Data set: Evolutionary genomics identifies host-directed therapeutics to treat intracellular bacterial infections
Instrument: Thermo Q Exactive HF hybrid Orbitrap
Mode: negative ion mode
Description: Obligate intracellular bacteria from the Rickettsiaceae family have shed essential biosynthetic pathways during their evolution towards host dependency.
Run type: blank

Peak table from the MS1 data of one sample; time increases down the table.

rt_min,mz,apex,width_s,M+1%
12.26,437.2907,3.1e5,56,-
12.26,1234.9745,1.8e5,6,-
12.26,1269.8882,1.8e5,9,-
12.26,1444.1762,1.6e5,7,-
12.26,270.2519,1.4e5,27,-
12.26,1338.9999,1.0e5,3,-
12.26,247.1699,1.0e5,4,-
12.26,276.9530,9.1e4,5,-
12.27,1252.9680,2.6e5,10,-
12.27,339.3266,2.3e5,29,-
12.27,1216.9672,1.6e5,13,-
12.27,505.3532,1.3e5,15,-
12.27,341.1456,1.2e5,3,-
12.27,379.2798,9.9e4,6,-
12.28,1310.9358,1.9e5,11,-
12.28,1336.9968,1.9e5,11,-
12.28,1143.9249,1.7e5,10,-
12.28,1401.1300,1.3e5,11,-
12.29,498.1706,1.3e5,3,-
12.29,236.0962,1.2e5,8,-
12.29,640.5240,1.1e5,5,-
12.29,1307.9566,2.2e5,10,-
12.29,1233.9715,1.8e5,16,-
12.29,299.1487,1.7e5,23,-
12.29,1174.9204,1.6e5,9,-
12.29,390.2944,1.4e5,4,-
12.29,1546.2455,1.2e5,3,-
12.29,1235.9765,1.1e5,5,-
12.29,1521.1649,1.0e5,4,-
12.29,1398.0238,1.0e5,3,-
12.29,821.6437,9.8e4,3,-
12.30,1247.9930,3.0e5,12,109
12.30,250.1446,2.2e5,39,-
12.30,533.4220,2.2e5,35,-
12.30,1004.7819,1.2e5,3,-
12.30,1381.0026,1.2e5,5,-
12.30,805.6250,1.0e5,13,-
12.31,239.1285,2.5e5,16,-
12.31,271.2278,1.9e5,30,-
12.31,1405.0784,1.9e5,9,-
12.31,1364.0660,1.8e5,12,-
12.31,1338.0001,1.8e5,10,-
12.31,1484.2215,1.5e5,4,-
12.31,463.3092,1.2e5,6,-
12.31,251.2015,1.1e5,11,-
12.31,268.2362,8.9e4,4,-
12.31,375.2749,8.3e4,3,-
12.31,1247.9253,2.3e5,10,-
12.31,353.2333,1.5e5,26,-
12.31,267.1964,1.5e5,6,-
12.31,245.8945,1.4e5,20,-
12.31,1145.8825,1.3e5,3,-
12.31,407.1689,1.3e5,20,-
12.31,409.4051,1.2e5,6,-
12.31,1147.8923,1.1e5,3,-
12.31,242.2203,1.1e5,10,-
12.32,323.1865,2.9e5,32,-
12.32,291.1998,2.7e5,29,-
12.32,368.3611,2.4e5,6,-
12.32,677.5367,2.3e5,20,-
12.32,1520.1643,1.5e5,13,-
12.32,425.1809,1.4e5,17,-
12.32,676.3929,1.3e5,11,-
12.32,220.1461,1.2e5,4,-
12.32,305.0818,1.1e5,13,-
12.32,462.1352,1.1e5,4,-
12.32,1477.1164,1.1e5,4,-
12.32,338.2083,1.0e5,7,-
12.33,269.2122,3.0e5,47,-
12.33,1318.0756,2.6e5,6,-
12.33,639.5207,2.4e5,8,-
12.33,337.3112,1.5e5,28,-
12.33,1461.1545,1.3e5,3,-
12.33,240.9831,7.3e4,4,-
12.33,353.2158,2.9e5,26,-
12.33,423.4207,2.0e5,18,-
12.33,439.3792,1.3e5,12,-
12.33,1146.8870,1.3e5,5,-
12.34,293.1951,2.0e5,36,-
12.34,680.5558,2.0e5,41,-
12.34,609.5578,1.8e5,24,-
12.34,493.3611,1.6e5,9,-
12.34,446.2329,1.2e5,3,-
12.34,225.1491,1.1e5,9,-
12.34,307.1568,8.2e4,4,-
12.35,301.7932,3.0e5,7,-
12.35,425.3636,2.3e5,17,-
12.35,1173.9183,1.8e5,7,-
12.35,319.2305,1.5e5,4,-
12.35,1418.1444,1.4e5,11,-
12.35,1519.1637,1.2e5,6,-
12.36,1256.0478,3.1e5,13,-
12.36,1292.0247,2.1e5,13,113
12.36,1502.1963,1.8e5,13,-
12.36,328.1682,1.7e5,37,-
12.36,519.3486,1.4e5,24,-
12.36,1445.1775,1.2e5,14,-
12.36,463.3442,1.1e5,9,-
12.36,423.2754,9.2e4,5,-
12.36,1442.1751,2.7e5,23,-
12.36,293.1429,2.6e5,16,-
12.36,327.1904,2.5e5,21,-
12.36,1188.9354,2.4e5,8,-
12.36,396.3924,2.1e5,3,-
12.36,285.2706,2.1e5,32,-
12.36,607.4587,2.1e5,22,-
12.36,307.0775,2.0e5,24,-
12.36,305.2155,1.9e5,24,-
12.36,228.2045,1.3e5,16,-
12.36,1127.9064,9.8e4,3,-
12.36,1232.9717,9.5e4,6,-
12.36,374.2017,6.9e4,3,-
12.37,223.9841,3.1e5,17,-
12.37,1406.1078,2.2e5,10,-
12.37,1331.0933,1.8e5,18,-
12.37,365.3423,1.8e5,22,-
12.37,1322.0478,1.3e5,3,-
12.37,1487.2234,1.2e5,6,-
12.38,1391.0894,2.8e5,12,101
12.38,231.1234,1.7e5,22,-
12.38,267.1437,1.6e5,21,-
12.38,1554.3056,1.5e5,25,-
12.38,329.2485,1.4e5,21,-
12.38,577.4148,1.3e5,3,-
12.38,430.8704,1.0e5,7,-
12.38,393.3737,9.1e4,5,-
12.39,1189.9356,2.0e5,9,-
12.39,1416.1408,1.6e5,16,-
12.39,1187.9318,3.1e5,7,-
12.39,460.3304,2.5e5,9,-
12.39,355.1872,2.5e5,36,-
12.39,1230.9818,2.5e5,12,-
12.39,1408.1121,2.4e5,17,-
12.39,256.9631,2.0e5,9,-
12.39,1504.1996,1.9e5,11,-
12.39,519.1491,1.6e5,3,-
12.39,1444.1776,1.5e5,7,-
12.39,651.6053,1.4e5,10,-
12.39,359.1530,1.3e5,6,-
12.39,234.1576,1.3e5,17,-
12.39,311.2227,1.0e5,7,-
12.39,581.2978,8.9e4,3,-
12.39,223.1335,8.8e4,3,-
12.40,353.3425,1.8e5,12,-
12.40,323.1687,1.5e5,20,-
12.40,341.1454,1.5e5,19,-
12.40,375.2752,1.2e5,5,-
12.40,529.3052,1.1e5,9,-
12.40,1419.1436,1.1e5,3,-
12.41,1365.0655,1.8e5,12,117
12.41,232.1703,1.6e5,21,-
12.41,298.2467,1.5e5,41,-
12.41,394.2877,1.2e5,6,-
12.41,315.2539,8.9e4,3,-
12.41,1436.1355,1.9e5,13,-
12.41,1546.2457,1.4e5,16,-
12.41,505.3973,1.3e5,15,-
12.41,398.2297,1.2e5,14,-
12.41,295.1820,1.1e5,10,-
12.41,289.0869,1.0e5,5,-
12.42,1503.1990,2.5e5,13,-
12.42,277.2172,2.2e5,29,-
12.42,1486.2266,1.7e5,14,-
12.42,1231.9819,1.7e5,13,-
12.42,633.3437,1.4e5,16,-
12.42,328.1833,1.3e5,4,-
12.42,363.2519,1.3e5,4,-
12.42,297.2797,1.2e5,11,-
12.42,701.5364,1.1e5,6,-
12.42,265.9469,1.0e5,7,-
12.42,1463.1399,9.8e4,5,-
12.43,1553.3046,2.1e5,32,-
12.43,266.2125,1.8e5,10,-
12.43,1409.1125,1.7e5,15,-
12.43,665.3562,1.5e5,20,-
12.43,307.1565,1.4e5,6,-
12.43,314.1679,1.1e5,13,-
12.43,469.2839,1.0e5,8,-
12.43,505.2956,1.0e5,3,-
12.43,467.4109,8.9e4,4,-
12.44,1229.9790,2.8e5,15,-
12.44,257.2393,1.6e5,9,-
12.44,463.3094,1.3e5,16,-
12.44,377.2588,1.2e5,4,-
12.44,409.4050,1.2e5,6,-
12.44,390.2938,1.2e5,5,-
12.44,247.1701,1.1e5,9,-
12.44,341.1955,2.5e5,18,-
12.44,1417.1441,1.9e5,14,-
12.44,493.3575,1.8e5,4,-
12.44,341.2695,1.5e5,5,-
12.44,307.1945,1.5e5,19,-
12.44,362.0443,1.2e5,10,-
12.44,268.2364,1.2e5,17,-
12.44,577.4147,1.1e5,10,-
12.44,382.3772,1.1e5,18,-
12.44,423.2760,9.6e4,4,-
12.45,1545.2444,2.1e5,23,-
12.45,443.2833,2.1e5,3,-
12.45,1484.2226,2.1e5,13,105
12.45,1547.2300,1.5e5,17,-
12.45,1549.2222,1.3e5,7,-
12.45,435.3312,1.2e5,5,-
12.45,416.0220,8.5e4,5,-
12.46,413.2909,2.0e5,25,-
12.46,394.1512,1.9e5,21,-
12.46,596.5461,1.8e5,36,-
12.46,1462.1563,1.5e5,11,-
12.46,415.2087,1.5e5,6,-
12.46,226.1445,1.2e5,8,-
12.47,374.1642,1.2e5,2,-
12.47,682.5701,8.9e4,4,-
12.47,1443.1772,2.4e5,13,-
12.47,417.2105,2.3e5,23,-
12.47,321.2102,1.9e5,31,-
12.48,625.5054,2.6e5,46,41
12.48,299.2589,2.3e5,7,-
12.48,274.1813,1.8e5,23,-
12.48,1552.3021,1.7e5,26,-
12.48,276.9530,1.7e5,20,-
12.48,1548.2261,1.5e5,16,-
12.48,778.5957,1.2e5,5,-
12.48,517.4092,1.0e5,5,-
12.48,241.1807,8.1e4,6,-
12.49,465.3046,2.0e5,21,-
12.49,425.2579,1.5e5,23,-
12.49,244.9756,1.3e5,12,-
12.49,313.1744,2.1e5,19,-
12.49,1506.1761,1.5e5,10,-
12.49,304.0855,1.2e5,9,-
12.49,441.3220,1.0e5,6,-
12.49,286.0362,9.4e4,6,-
12.50,301.7884,2.8e5,4,-
12.50,241.0194,1.5e5,20,-
12.50,220.1462,1.5e5,20,-
12.50,311.2226,1.2e5,16,-
12.50,519.3109,1.1e5,7,-
12.50,388.1799,1.0e5,3,-
12.50,1402.1274,9.2e4,5,-
12.50,263.1652,8.1e4,3,-
12.51,239.2013,1.8e5,33,-
12.51,329.1525,1.0e5,4,-
12.52,381.2315,2.8e5,23,-
12.52,235.1210,2.8e5,17,-
12.52,354.2036,1.9e5,26,-
12.52,397.1488,1.7e5,33,-
12.52,436.3098,1.5e5,17,-
12.52,398.2295,1.4e5,6,-
12.52,404.2767,8.7e4,5,-
12.52,485.2789,2.0e5,14,-
12.52,498.1709,1.7e5,15,-
12.52,1505.1810,1.4e5,5,-
12.53,441.2526,2.9e5,28,-
12.53,567.2822,2.4e5,7,-
12.53,310.1768,2.2e5,20,-
12.53,394.2875,1.4e5,8,-
12.53,439.3794,1.2e5,15,-
12.53,277.0668,9.5e4,12,-
12.54,553.2664,2.1e5,11,-
12.54,526.2476,1.8e5,12,-
12.54,401.8984,1.1e5,6,-
12.54,270.2520,1.0e5,12,-
12.54,430.8703,9.5e4,3,-
12.54,393.3739,9.1e4,20,-
12.54,611.4892,7.8e4,5,-
12.54,377.2590,1.2e5,11,-
12.54,473.2823,1.1e5,3,-
12.54,339.1875,1.1e5,9,-
12.54,421.2263,1.1e5,6,-
12.54,308.2678,1.0e5,13,-
12.54,416.0219,9.7e4,7,-
12.54,310.2834,9.4e4,6,-
12.54,383.1745,9.2e4,3,-
12.54,439.2839,8.5e4,13,-
12.54,239.0955,8.4e4,3,-
12.54,374.1643,7.3e4,5,-
12.54,474.0410,7.1e4,3,-
12.55,237.1083,1.4e5,12,-
12.55,297.2797,1.2e5,12,-
12.56,269.1312,2.9e5,27,-
12.56,405.2678,2.5e5,36,-
12.56,301.7940,2.2e5,4,-
12.56,397.3321,2.1e5,6,-
12.56,321.1739,1.9e5,16,-
12.56,357.1750,1.6e5,7,-
12.56,494.1064,1.6e5,12,-
12.56,446.2331,1.4e5,15,-
12.56,389.0635,1.4e5,11,-
12.56,432.2172,1.3e5,14,-
12.56,375.2756,1.1e5,6,-
12.56,247.1700,1.1e5,10,-
12.56,267.1966,1.1e5,22,-
12.56,1002.8117,9.9e4,3,-
12.56,1116.8975,9.8e4,12,-
12.56,248.2017,7.9e4,7,-
12.56,934.7291,7.8e4,3,-
12.57,369.3008,2.6e5,20,-
12.57,619.4621,1.2e5,9,-
12.57,449.3292,1.1e5,6,-
12.57,581.2976,1.0e5,5,-
12.57,689.5373,8.9e4,12,-
12.57,492.1091,1.5e5,16,-
12.57,409.4049,1.4e5,8,-
12.57,599.5235,1.2e5,9,-
12.57,240.9831,1.2e5,16,-
12.57,530.4898,1.0e5,4,-
12.57,435.3308,9.7e4,4,-
12.57,390.2944,9.2e4,8,-
12.57,289.0870,9.0e4,14,-
12.57,268.1166,8.3e4,6,-
12.58,295.1820,1.0e5,13,-
12.58,313.2385,9.6e4,12,-
12.58,529.3051,9.2e4,5,-
12.58,359.1524,7.1e4,4,-
12.59,453.3948,1.5e5,29,-
12.59,540.2629,1.4e5,17,-
12.59,236.0961,1.2e5,19,-
12.59,223.1335,1.1e5,4,-
12.59,640.5247,9.5e4,9,-
12.59,352.9922,9.0e4,8,-
12.59,283.2566,2.3e5,40,-
12.59,341.9658,1.9e5,29,-
12.59,257.9472,1.9e5,24,-
12.59,311.2057,1.8e5,7,-
12.59,222.1575,1.3e5,6,-
12.59,778.5964,9.1e4,8,-
12.60,409.2910,1.8e5,17,-
12.60,395.2444,1.5e5,18,-
12.60,411.2881,1.0e5,7,-
12.60,257.2393,1.0e5,5,-
12.60,221.9706,9.5e4,9,-
12.60,662.5377,8.0e4,3,-
12.61,528.4507,1.4e5,25,-
12.61,428.8737,1.1e5,8,-
12.61,311.1579,1.1e5,5,-
12.61,627.5514,1.0e5,6,-
12.61,505.3532,9.7e4,7,-
12.61,226.1445,9.3e4,7,-
12.61,335.2957,7.4e4,6,-
12.62,483.1514,9.7e4,8,-
12.62,482.3334,9.6e4,17,-
12.62,457.3175,9.3e4,5,-
12.62,441.3223,8.1e4,3,-
12.62,315.2539,8.1e4,7,-
12.62,462.1353,1.4e5,6,-
12.62,225.1855,1.3e5,12,-
12.62,463.3445,1.0e5,11,-
12.62,517.4090,9.3e4,5,-
12.62,401.0728,9.3e4,7,-
12.63,435.3420,2.0e5,8,-
12.63,285.9998,1.7e5,13,-
12.63,337.2364,1.2e5,9,-
12.63,461.3671,1.0e5,3,-
12.63,534.4255,8.3e4,4,-
12.63,361.1634,8.1e4,7,-
12.64,312.0055,1.6e5,31,-
12.64,615.5395,1.2e5,10,-
12.64,228.2045,1.1e5,6,-
12.64,242.2203,9.8e4,6,-
12.64,413.9084,9.4e4,8,-
12.64,483.3282,9.1e4,5,-
12.64,1002.8104,8.6e4,6,-
12.64,704.5571,8.6e4,7,-
12.64,249.1858,8.5e4,8,-
12.64,249.1494,7.0e4,6,-
12.64,249.0224,1.1e5,14,-
12.64,223.1335,9.3e4,6,-
12.64,227.9727,9.2e4,8,-
12.64,271.9843,7.2e4,7,-
12.65,263.9497,2.7e5,19,-
12.65,280.0242,1.3e5,9,-
12.65,623.4887,1.3e5,6,-
12.65,481.4264,1.2e5,3,-
12.65,265.9469,1.1e5,8,-
12.65,328.0451,1.1e5,9,-
12.65,223.0280,6.9e4,5,-
12.66,374.0539,1.4e5,8,-
12.66,370.2441,8.3e4,6,-
12.66,638.5093,7.9e4,2,-
12.67,289.0324,2.0e5,9,-
12.67,329.1525,1.3e5,7,-
12.67,286.0365,1.0e5,6,-
12.67,305.0819,8.9e4,11,-
12.67,1115.8942,8.2e4,2,-
12.67,338.1973,2.7e5,43,-
12.67,274.0152,1.9e5,10,-
12.67,387.9562,1.8e5,9,-
12.67,377.0111,1.3e5,7,-
12.67,509.3767,1.3e5,8,-
12.67,472.0417,9.9e4,5,-
12.67,435.3314,9.8e4,4,-
12.67,227.0571,9.7e4,3,-
12.67,708.5277,8.8e4,3,-
12.67,423.2763,8.1e4,7,-
12.67,310.2833,7.7e4,7,-
12.68,351.1346,9.7e4,6,-
12.69,473.0390,1.0e5,5,-
12.69,723.5365,8.8e4,3,-
12.70,595.0480,2.2e5,4,53
12.70,463.3459,1.0e5,3,-
